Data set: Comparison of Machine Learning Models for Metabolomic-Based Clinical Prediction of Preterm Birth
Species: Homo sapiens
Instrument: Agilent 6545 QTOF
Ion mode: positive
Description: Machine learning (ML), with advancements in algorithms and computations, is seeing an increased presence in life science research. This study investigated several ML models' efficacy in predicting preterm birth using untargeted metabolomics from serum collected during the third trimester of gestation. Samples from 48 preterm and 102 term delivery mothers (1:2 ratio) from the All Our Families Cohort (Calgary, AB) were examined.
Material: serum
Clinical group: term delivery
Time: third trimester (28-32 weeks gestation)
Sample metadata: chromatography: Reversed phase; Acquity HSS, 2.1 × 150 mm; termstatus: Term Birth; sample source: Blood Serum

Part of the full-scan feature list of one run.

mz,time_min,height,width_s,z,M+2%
111.091,2.43,2.8e3,5,-,-
188.127,2.43,7.3e2,14,-,-
242.099,2.44,1.3e3,12,-,-
211.094,2.44,6.5e2,8,-,-
228.088,2.44,1.9e3,28,-,-
278.098,2.44,6.8e2,11,-,-
217.098,2.45,6.2e2,8,-,-
229.104,2.45,8.4e2,14,-,-
136.075,2.46,9.2e2,6,-,-
158.086,2.46,7.2e2,7,-,-
279.100,2.46,6.2e2,7,-,-
96.960,2.47,6.2e2,131,-,-
334.172,2.48,1.2e3,11,-,-
209.092,2.49,3.4e3,8,-,-
163.034,2.49,2.6e3,6,-,-
138.091,2.49,3.9e3,7,-,-
223.082,2.49,1.2e3,7,-,-
202.143,2.50,1.3e3,9,-,-
169.047,2.51,3.8e3,9,-,-
215.052,2.51,1.1e3,12,-,-
126.055,2.52,7.1e2,8,-,-
172.096,2.52,1.2e3,15,-,-
275.109,2.53,3.1e3,22,-,-
226.104,2.53,8.4e2,9,-,-
306.149,2.54,2.1e3,29,-,-
283.164,2.55,1.2e3,18,-,-
119.072,2.55,9.3e2,7,-,-
210.049,2.56,2.3e3,6,-,-
122.088,2.56,1.1e3,6,-,-
167.067,2.56,2.8e3,10,-,-
105.070,2.56,7.9e2,8,-,-
107.049,2.57,3.8e3,7,1,-
149.059,2.57,3.6e3,7,-,-
188.068,2.57,3.0e3,7,-,-
93.070,2.57,1.5e3,7,-,-
250.038,2.57,8.3e2,6,-,-
131.049,2.57,4.7e3,7,1,-
91.054,2.57,2.8e3,7,-,-
77.038,2.57,2.7e3,7,-,-
102.046,2.57,1.4e3,7,-,-
118.065,2.57,1.0e3,7,-,-
471.229,2.58,9.5e2,5,-,-
225.123,2.58,8.2e2,14,-,-
211.057,2.60,1.6e3,15,-,-
282.118,2.60,9.2e2,5,-,-
189.043,2.60,2.6e3,6,-,-
98.059,2.61,6.9e2,8,-,-
92.535,2.61,1.0e3,6,-,-
118.046,2.62,1.8e3,6,-,-
87.080,2.62,1.3e3,6,-,-
185.078,2.63,3.9e3,12,-,-
175.107,2.63,7.9e2,9,-,-
265.153,2.63,6.8e2,6,-,-
310.127,2.64,7.6e2,16,-,-
328.138,2.64,2.2e3,15,-,-
221.125,2.66,9.2e2,5,-,-
203.052,2.67,1.5e3,8,-,-
184.027,2.67,1.2e3,6,-,-
90.028,2.67,1.1e3,6,-,-
159.065,2.67,9.3e2,9,-,-
106.041,2.69,6.5e2,8,-,-
114.091,2.70,2.4e3,8,-,-
156.088,2.70,7.1e2,7,-,-
164.920,2.70,6.8e2,59,-,-
173.080,2.71,2.8e3,10,-,-
285.177,2.71,2.2e3,6,1,-
204.123,2.71,1.5e3,6,-,-
90.091,2.71,3.8e3,8,-,-
216.053,2.72,7.8e2,6,-,-
261.058,2.72,1.1e3,5,-,-
199.076,2.73,9.6e2,4,-,-
193.066,2.73,6.9e2,9,-,-
158.003,2.74,1.7e3,126,-,-
180.101,2.75,8.7e2,7,-,-
295.126,2.75,6.7e2,10,-,-
274.127,2.76,8.0e2,9,-,-
187.094,2.77,2.1e3,6,-,-
186.073,2.77,1.1e3,6,-,-
125.986,2.78,4.9e3,162,-,-
215.088,2.78,3.7e3,7,-,-
115.087,2.78,7.1e2,7,-,-
231.083,2.79,1.4e3,10,-,-
326.242,2.79,1.0e3,4,-,-
233.099,2.79,7.8e2,38,-,-
125.059,2.80,1.0e3,4,-,-
193.094,2.80,7.6e2,6,-,-
205.044,2.80,2.7e3,5,-,-
261.120,2.80,2.5e3,14,1,-
146.041,2.80,7.7e2,5,-,-
224.127,2.81,2.3e3,6,-,-
319.099,2.81,1.1e3,5,-,-
120.531,2.81,9.2e2,5,-,-
132.003,2.82,4.9e3,160,-,-
164.068,2.82,1.9e3,7,-,-
334.172,2.83,2.2e3,5,-,-
104.008,2.83,1.0e3,132,-,-
185.041,2.84,1.2e3,7,-,-
154.047,2.84,8.0e2,5,-,-
202.143,2.85,4.5e3,5,-,-
299.159,2.85,1.3e3,6,-,-
106.004,2.85,6.9e2,136,-,-
185.078,2.85,3.5e3,7,-,-
216.122,2.85,7.5e2,5,-,-
307.161,2.86,1.3e3,6,-,-
240.084,2.86,8.0e2,8,-,-
321.141,2.86,3.6e3,6,-,-
320.157,2.87,3.9e3,5,-,-
147.053,2.87,3.6e3,7,1,-
218.174,2.87,8.6e2,3,-,-
197.078,2.88,3.2e3,5,-,-
224.089,2.88,1.3e3,7,-,-
207.087,2.89,4.4e3,5,1,-
171.062,2.89,3.6e3,5,-,-
182.078,2.89,1.4e3,7,-,-
284.111,2.89,7.8e2,7,-,-
123.091,2.89,1.4e3,25,-,-
130.065,2.90,1.2e3,11,-,-
206.102,2.90,1.1e3,3,-,-
201.073,2.91,2.4e3,6,-,-
152.107,2.91,1.1e3,4,-,-
167.067,2.91,4.9e3,4,-,-
200.071,2.91,2.0e3,4,-,-
228.084,2.92,1.7e3,4,-,-
319.139,2.92,1.2e3,4,-,-
289.124,2.92,1.1e3,5,-,-
155.068,2.92,6.9e2,12,-,-
302.146,2.92,1.6e3,6,-,-
259.076,2.93,8.2e2,6,-,-
342.154,2.93,6.3e2,5,-,-
222.078,2.94,1.2e3,5,-,-
164.068,2.95,2.9e3,5,-,-
184.169,2.96,1.9e3,5,-,-
219.053,2.96,1.9e3,4,-,-
87.028,2.96,1.0e3,4,-,-
296.064,2.96,7.0e2,4,-,-
233.076,2.97,9.6e2,5,-,-
117.540,2.97,9.4e2,4,-,-
212.148,2.97,6.7e2,4,-,-
116.070,2.98,1.7e3,6,-,-
255.083,2.98,1.6e3,10,-,-
379.709,2.98,1.1e3,4,2,-
264.613,2.98,1.1e3,3,2,-
138.052,2.99,2.5e3,6,-,-
181.047,2.99,1.8e3,6,-,-
220.115,2.99,1.2e3,5,-,-
180.063,2.99,2.1e3,12,-,-
273.093,2.99,1.7e3,5,-,-
125.107,2.99,7.8e2,5,-,-
242.099,3.00,1.8e3,6,-,-
212.128,3.00,1.2e3,10,-,-
90.008,3.00,7.2e2,19,-,-
228.120,3.01,1.3e3,4,-,-
395.177,3.01,8.2e2,8,-,-
231.083,3.02,4.6e3,4,1,-
437.310,3.02,1.7e3,4,1,-
207.023,3.02,6.6e2,5,-,-
249.063,3.02,9.6e2,5,-,-
102.033,3.02,6.6e2,4,-,-
121.520,3.02,6.4e2,5,-,-
195.063,3.03,1.5e3,10,-,-
214.143,3.03,7.7e2,4,-,-
289.124,3.03,1.2e3,6,-,-
178.122,3.03,7.2e2,21,-,-
218.138,3.04,1.4e3,4,-,-
147.030,3.05,1.7e3,99,-,-
203.088,3.05,1.5e3,7,-,-
146.117,3.05,6.5e2,5,-,-
232.154,3.05,1.1e3,8,-,-
238.106,3.07,1.1e3,4,-,-
192.062,3.07,8.8e2,7,-,-
291.131,3.07,6.6e2,7,-,-
257.098,3.08,4.2e3,5,1,-
170.081,3.08,2.2e3,9,-,-
176.073,3.08,1.6e3,6,-,-
201.073,3.08,4.0e3,7,-,-
171.099,3.08,3.3e3,4,1,-
170.117,3.08,3.1e3,4,1,-
320.164,3.08,9.4e2,15,-,-
254.099,3.08,9.2e2,6,-,-
225.035,3.08,6.4e2,3,-,-
185.078,3.09,4.1e3,4,1,-
130.526,3.09,3.6e3,4,-,-
151.039,3.09,2.9e3,4,2,-
227.052,3.09,1.4e3,5,-,-
348.187,3.09,7.3e2,4,-,-
140.068,3.09,5.1e3,7,-,-
271.040,3.09,3.7e3,3,-,-
110.012,3.09,2.2e3,4,-,-
279.130,3.09,2.0e3,4,-,-
156.037,3.09,1.5e3,4,-,-
337.172,3.09,1.4e3,6,-,-
90.976,3.09,8.8e2,5,-,-
265.023,3.09,8.5e2,4,-,-
107.966,3.09,6.7e2,7,-,-
339.027,3.09,6.5e2,3,-,-
409.242,3.09,6.4e2,6,-,-
465.245,3.09,6.3e2,5,-,-
229.069,3.10,5.0e3,6,1,-
239.088,3.10,1.1e3,4,-,-
293.146,3.10,1.1e3,4,-,-
163.034,3.10,8.0e2,5,-,-
144.101,3.10,1.1e3,5,-,-
184.094,3.10,7.8e2,8,-,-
142.086,3.10,7.2e2,7,-,-
169.097,3.11,2.3e3,4,-,-
387.198,3.11,6.9e2,7,-,-
261.120,3.12,4.2e3,14,1,-
201.109,3.12,2.5e3,5,1,-
165.052,3.12,1.1e3,10,-,-
186.112,3.13,6.6e2,4,-,-
194.079,3.14,1.0e3,6,-,-
253.152,3.14,7.5e2,5,-,-
172.133,3.14,3.5e3,4,1,-
251.055,3.15,1.7e3,3,-,-
319.135,3.15,8.0e2,7,-,-
282.130,3.15,6.7e2,6,-,-
200.127,3.15,6.6e2,4,-,-
224.128,3.15,2.9e3,4,-,-
224.089,3.15,2.1e3,9,-,-
107.541,3.15,1.6e3,4,-,-
212.092,3.15,1.0e3,4,-,-
124.075,3.15,7.5e2,5,-,-
69.994,3.15,7.0e2,46,-,-
219.053,3.16,5.0e3,5,1,-
87.028,3.16,1.8e3,5,-,-
133.051,3.16,9.9e2,6,-,-
246.107,3.16,7.1e2,6,-,-
183.062,3.17,3.4e3,7,1,-
204.158,3.17,9.6e2,4,-,-
280.078,3.17,8.3e2,6,-,-
225.125,3.17,6.6e2,4,-,-
303.104,3.17,6.6e2,9,-,-
210.074,3.18,7.7e2,7,-,-
227.138,3.19,4.7e3,4,1,-
195.110,3.19,3.9e3,4,1,-
173.080,3.19,1.7e3,6,-,-
144.080,3.19,8.5e2,7,-,-
242.100,3.19,1.5e3,6,-,-
235.055,3.19,6.9e2,4,-,-
319.162,3.20,5.1e3,16,-,-
168.100,3.20,1.0e3,5,-,-
149.057,3.20,6.4e2,5,-,-
146.117,3.20,4.7e3,4,1,-
287.109,3.20,3.4e3,5,1,-
193.083,3.20,1.1e3,5,-,-
258.205,3.20,8.2e2,3,-,-
208.094,3.21,2.4e3,10,-,-
100.112,3.21,1.9e3,4,-,-
231.083,3.21,1.7e3,5,-,-
126.054,3.21,1.6e3,4,-,-
247.114,3.21,1.3e3,7,-,-
84.960,3.22,2.7e3,162,-,-
183.099,3.22,6.8e2,5,-,-
185.128,3.22,1.8e3,4,-,-
181.047,3.22,7.8e2,5,-,-
348.188,3.22,6.4e2,5,-,-
211.093,3.23,4.1e3,14,-,-
221.090,3.23,2.4e3,6,-,-
108.044,3.23,8.1e2,4,-,-
334.172,3.24,1.0e3,4,-,-
209.126,3.24,1.5e3,3,-,-
165.052,3.24,1.2e3,5,-,-
111.043,3.24,9.1e2,4,-,-
190.144,3.24,6.6e2,5,-,-
214.143,3.25,2.3e3,3,1,-
253.067,3.25,9.2e2,4,-,-
143.070,3.25,2.1e3,4,-,-
165.112,3.26,4.1e3,3,1,-
276.143,3.26,3.4e3,4,1,-
102.033,3.26,1.6e3,4,-,-
249.064,3.27,1.9e3,3,-,-
180.063,3.27,9.3e2,6,-,-
175.034,3.28,2.6e3,5,-,-
169.017,3.28,1.6e3,4,-,-
255.083,3.28,1.2e3,10,-,-
164.068,3.28,1.1e3,8,-,-
182.138,3.28,7.5e2,3,-,-
140.143,3.28,7.2e2,4,-,-
290.146,3.28,7.1e2,4,-,-
103.075,3.28,6.7e2,4,-,-
323.157,3.28,3.3e3,12,-,-
283.164,3.28,1.7e3,11,1,-
153.051,3.28,1.5e3,5,-,-
335.156,3.28,1.2e3,5,-,-
244.128,3.28,9.2e2,3,-,-
105.525,3.28,8.1e2,6,-,-
261.063,3.28,7.5e2,5,-,-
491.654,3.28,6.3e2,3,-,-
131.036,3.29,1.0e3,4,-,-
332.205,3.29,7.9e2,2,-,-
273.130,3.29,1.0e3,8,-,-
238.104,3.30,1.6e3,4,-,-
189.075,3.30,9.1e2,4,-,-
250.104,3.30,1.6e3,4,-,-
222.111,3.30,6.3e2,16,-,-
258.169,3.31,4.0e3,3,1,-
256.115,3.31,8.2e2,5,-,-
191.092,3.32,2.0e3,3,1,-
197.128,3.33,9.7e2,4,-,-
136.110,3.33,7.2e2,10,-,-
195.112,3.34,1.4e3,4,-,-
199.057,3.34,2.1e3,7,-,-
195.073,3.34,2.0e3,4,-,-
582.298,3.34,1.2e3,6,1,-
254.099,3.34,7.6e2,6,-,-
220.058,3.35,1.1e3,3,-,-
69.017,3.35,1.3e3,4,-,-
277.116,3.35,1.2e3,7,-,-
98.535,3.35,8.5e2,4,-,-
89.530,3.36,2.6e3,4,-,-
139.073,3.36,2.4e3,4,-,-
201.043,3.36,1.8e3,4,-,-
351.151,3.36,1.5e3,7,-,-
145.086,3.36,1.2e3,3,-,-
167.996,3.36,1.1e3,4,-,-
109.064,3.36,8.1e2,4,-,-
124.045,3.36,7.9e2,4,-,-
242.070,3.36,7.0e2,4,-,-
127.075,3.36,4.6e3,4,1,-
367.148,3.36,3.6e3,6,1,-
247.048,3.36,2.1e3,4,-,-
289.124,3.36,1.0e3,6,-,-
378.198,3.36,7.1e2,3,-,-
124.007,3.36,6.3e2,4,-,-
506.245,3.37,1.5e3,5,-,-
485.356,3.37,1.1e3,3,-,-
241.068,3.38,4.8e3,4,-,-
432.209,3.38,3.7e3,4,1,-
275.084,3.38,1.3e3,3,-,-
191.029,3.38,8.1e2,4,-,-
243.182,3.38,3.6e3,3,2,-
225.109,3.38,2.8e3,7,-,-
163.033,3.38,2.4e3,3,-,-
334.172,3.38,2.3e3,3,1,-
367.182,3.38,2.1e3,4,1,-
395.177,3.38,1.5e3,4,1,-
260.148,3.38,1.3e3,5,-,-
202.107,3.38,1.2e3,4,-,-
61.007,3.38,1.2e3,47,-,-
425.188,3.38,1.0e3,3,-,-
170.081,3.38,7.6e2,3,-,-
184.096,3.39,2.1e3,3,-,-
203.025,3.39,6.5e2,4,-,-
437.310,3.39,8.7e2,4,-,-
196.094,3.39,6.8e2,16,-,-
129.020,3.39,6.5e2,5,-,-
321.142,3.40,2.8e3,3,1,-
189.123,3.40,1.4e3,3,-,-
316.162,3.40,9.0e2,5,-,-
225.121,3.40,1.6e3,2,-,-
299.159,3.40,1.5e3,4,-,-
178.083,3.41,2.0e3,13,-,-
120.080,3.41,1.8e3,4,-,-
233.089,3.41,1.4e3,3,-,-
256.175,3.41,1.0e3,3,-,-
323.100,3.41,9.4e2,3,-,-
239.148,3.41,4.3e3,3,1,-
139.051,3.41,2.0e3,3,-,-
117.091,3.42,8.1e2,2,-,-
89.059,3.42,1.5e3,3,-,-
223.143,3.42,1.3e3,3,-,-
145.017,3.42,1.2e3,3,-,-
107.541,3.42,1.1e3,3,-,-
154.076,3.42,6.9e2,2,-,-
293.146,3.43,4.4e3,6,1,-
219.053,3.43,3.4e3,4,-,-
87.028,3.43,1.8e3,3,-,-
133.051,3.43,1.4e3,3,-,-
166.084,3.44,4.5e3,5,1,-
73.064,3.44,1.9e3,3,-,-
144.101,3.44,1.8e3,5,-,-
569.290,3.44,7.3e2,4,-,-
307.161,3.44,6.2e2,6,-,-
111.043,3.44,1.7e3,4,-,-
167.002,3.44,1.6e3,4,-,-
173.018,3.44,1.3e3,4,-,-
151.038,3.44,9.1e2,4,-,-
126.091,3.44,6.8e2,3,-,-
117.102,3.45,2.7e3,4,-,-
271.078,3.45,9.6e2,5,-,-
346.173,3.45,9.4e2,7,-,-
247.114,3.45,2.0e3,9,-,-
241.154,3.45,9.0e2,3,-,-
548.378,3.45,8.1e2,9,-,-
478.250,3.46,3.2e3,5,1,-
203.053,3.46,2.1e3,5,-,-
200.127,3.46,1.7e3,3,-,-
379.182,3.46,1.4e3,4,1,-
395.235,3.46,9.1e2,11,-,-
462.219,3.46,7.6e2,11,-,-
406.193,3.46,6.3e2,3,-,-
275.109,3.47,4.8e3,3,1,13
117.057,3.47,1.9e3,3,-,-
160.075,3.47,1.6e3,4,-,-
221.169,3.47,1.6e3,4,2,-
195.062,3.47,1.5e3,4,-,-
373.191,3.47,1.3e3,17,-,-
409.187,3.47,2.1e3,3,1,-
249.060,3.47,2.0e3,4,-,-
302.146,3.47,1.7e3,3,-,-
